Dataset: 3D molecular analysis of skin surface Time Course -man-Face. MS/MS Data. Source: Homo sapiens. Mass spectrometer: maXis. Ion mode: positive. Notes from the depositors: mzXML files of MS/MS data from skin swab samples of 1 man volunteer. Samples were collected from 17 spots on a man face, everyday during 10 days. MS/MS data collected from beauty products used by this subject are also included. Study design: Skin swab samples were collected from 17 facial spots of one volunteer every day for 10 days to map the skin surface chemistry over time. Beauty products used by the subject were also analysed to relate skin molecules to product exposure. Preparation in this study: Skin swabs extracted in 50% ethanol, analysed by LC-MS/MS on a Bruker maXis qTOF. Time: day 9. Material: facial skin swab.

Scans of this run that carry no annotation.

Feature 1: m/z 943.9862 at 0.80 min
# Ion m/z | I
353.825 | 11
364.739 | 13
520.138 | 9
657.441 | 10
657.911 | 11
717.982 | 9
721.768 | 11
823.804 | 11
826.966 | 11
943.991 | 100

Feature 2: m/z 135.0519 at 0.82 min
# Ion m/z | I
88.730 | 39
118.575 | 24
121.087 | 42
135.053 | 100

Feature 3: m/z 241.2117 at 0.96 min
# Ion m/z | I
113.066 | 100
122.099 | 70
135.112 | 77
142.935 | 47
159.139 | 55
165.130 | 53
189.166 | 78
193.990 | 68
223.201 | 68
239.088 | 48

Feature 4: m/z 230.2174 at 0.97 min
# Ion m/z | I
116.072 | 100
117.932 | 22
128.955 | 36
141.957 | 36
155.080 | 61
183.112 | 96
196.033 | 43
209.954 | 31

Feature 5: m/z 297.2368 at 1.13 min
# Ion m/z | I
128.051 | 42
164.098 | 33
220.133 | 34
225.078 | 31
237.220 | 34
255.121 | 32
257.243 | 100
257.312 | 30
281.282 | 28
297.236 | 55

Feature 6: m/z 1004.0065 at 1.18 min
# Ion m/z | I
457.913 | 33
528.771 | 37
700.659 | 30
750.260 | 29
836.448 | 47
906.457 | 30
928.594 | 32
943.981 | 48
944.025 | 100
944.974 | 36

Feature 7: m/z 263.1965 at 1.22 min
# Ion m/z | I
130.054 | 39
133.104 | 40
166.912 | 36
170.061 | 35
182.116 | 24
196.917 | 33
198.113 | 76
209.075 | 46
261.104 | 32
261.146 | 100

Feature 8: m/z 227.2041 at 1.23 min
# Ion m/z | I
94.994 | 100
116.071 | 70
118.086 | 72
125.090 | 78
153.123 | 73
159.139 | 67
183.044 | 67
191.181 | 88
195.125 | 75
204.058 | 73

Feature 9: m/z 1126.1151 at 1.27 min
# Ion m/z | I
188.070 | 56
189.005 | 43
189.073 | 32
205.093 | 100
206.104 | 39
683.959 | 39
849.090 | 39
854.684 | 38
922.020 | 56
943.983 | 30

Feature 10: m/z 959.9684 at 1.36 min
# Ion m/z | I
377.916 | 25
461.861 | 16
466.711 | 23
567.193 | 17
667.137 | 20
683.413 | 16
688.903 | 16
699.727 | 25
860.244 | 19
959.973 | 100

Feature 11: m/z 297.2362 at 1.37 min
# Ion m/z | I
115.037 | 68
124.993 | 64
183.103 | 44
219.213 | 46
227.119 | 51
231.138 | 43
255.229 | 45
257.244 | 100
257.250 | 60
258.238 | 48

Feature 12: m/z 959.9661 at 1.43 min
# Ion m/z | I
216.139 | 26
232.817 | 38
293.216 | 34
676.081 | 34
703.307 | 28
706.551 | 39
733.040 | 27
843.999 | 30
884.586 | 28
959.970 | 100

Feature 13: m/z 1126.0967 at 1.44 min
# Ion m/z | I
188.065 | 84
189.074 | 46
205.097 | 100
206.090 | 37
207.100 | 38
235.097 | 37
468.777 | 44
922.004 | 51
922.109 | 38
943.995 | 47

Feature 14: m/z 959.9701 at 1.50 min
# Ion m/z | I
278.864 | 70
297.135 | 70
345.000 | 70
389.903 | 95
710.943 | 73
745.263 | 73
793.099 | 82
795.011 | 100
893.589 | 80
907.487 | 89

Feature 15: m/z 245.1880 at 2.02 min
# Ion m/z | I
149.101 | 38
152.956 | 38
197.130 | 66
198.143 | 43
199.071 | 38
201.098 | 42
225.125 | 39
229.211 | 39
243.132 | 100
243.229 | 43

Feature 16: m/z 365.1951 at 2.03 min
# Ion m/z | I
177.857 | 77
187.170 | 75
251.995 | 68
263.168 | 100
295.213 | 73
303.027 | 79
305.230 | 79
323.236 | 80
332.153 | 84
343.984 | 80

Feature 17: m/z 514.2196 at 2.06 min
# Ion m/z | I
217.080 | 59
235.095 | 62
365.168 | 53
388.654 | 60
462.469 | 57
487.695 | 85
499.903 | 54
505.719 | 100
512.698 | 52
514.227 | 63

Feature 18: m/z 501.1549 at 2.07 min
# Ion m/z | I
110.069 | 41
235.097 | 39
270.100 | 32
273.052 | 43
403.779 | 51
445.229 | 38
489.214 | 59
492.716 | 41
499.556 | 45
501.157 | 100

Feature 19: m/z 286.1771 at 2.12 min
# Ion m/z | I
127.147 | 49
143.123 | 62
155.077 | 47
242.184 | 49
243.238 | 54
244.236 | 62
246.090 | 50
257.248 | 100
266.013 | 51
284.150 | 43

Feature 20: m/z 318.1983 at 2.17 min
# Ion m/z | I
112.089 | 44
123.117 | 64
143.900 | 58
197.076 | 53
205.106 | 54
219.136 | 46
231.186 | 45
239.072 | 47
289.977 | 51
316.213 | 100

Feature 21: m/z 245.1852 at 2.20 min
# Ion m/z | I
99.885 | 61
127.098 | 64
132.101 | 100
134.081 | 61
135.054 | 61
171.043 | 62
180.120 | 70
191.104 | 62
208.020 | 62
243.188 | 63

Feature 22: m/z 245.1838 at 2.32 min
# Ion m/z | I
129.105 | 31
132.102 | 26
134.047 | 25
151.076 | 27
198.047 | 32
200.080 | 35
200.193 | 27
229.214 | 26
243.131 | 41
245.184 | 100

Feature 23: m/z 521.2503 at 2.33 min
# Ion m/z | I
239.109 | 49
409.285 | 42
444.004 | 65
449.152 | 42
480.476 | 39
489.479 | 45
498.476 | 78
510.884 | 61
519.748 | 43
521.252 | 100

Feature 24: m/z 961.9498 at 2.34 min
# Ion m/z | I
400.176 | 72
462.135 | 73
644.285 | 62
703.053 | 80
814.314 | 68
839.225 | 79
851.888 | 68
959.013 | 62
959.961 | 62
959.977 | 100

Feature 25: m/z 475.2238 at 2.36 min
# Ion m/z | I
210.901 | 71
215.087 | 68
227.095 | 100
228.137 | 77
229.857 | 71
261.131 | 84
296.096 | 93
302.369 | 80
309.131 | 77
473.253 | 100

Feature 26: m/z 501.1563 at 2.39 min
# Ion m/z | I
154.011 | 30
317.100 | 29
371.186 | 30
382.215 | 32
433.204 | 51
435.211 | 32
475.159 | 30
497.774 | 38
498.218 | 35
501.155 | 100

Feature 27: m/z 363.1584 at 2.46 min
# Ion m/z | I
99.985 | 23
120.088 | 30
217.108 | 23
231.118 | 36
257.133 | 23
342.082 | 23
345.211 | 26
359.961 | 28
361.173 | 27
363.159 | 100

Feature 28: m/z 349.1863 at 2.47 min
# Ion m/z | I
128.962 | 30
151.022 | 25
173.125 | 23
183.114 | 35
186.129 | 34
282.094 | 27
285.171 | 29
316.155 | 27
328.165 | 35
349.186 | 100

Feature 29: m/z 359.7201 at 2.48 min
# Ion m/z | I
99.949 | 92
185.156 | 100
213.156 | 85
217.132 | 94
245.092 | 89
257.117 | 98
270.201 | 79
297.214 | 92
326.142 | 100
357.262 | 83

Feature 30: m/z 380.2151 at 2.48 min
# Ion m/z | I
120.086 | 100
230.077 | 83
232.068 | 77
234.244 | 73
315.193 | 77
337.182 | 67
361.216 | 73
365.160 | 72
365.199 | 65
370.190 | 73
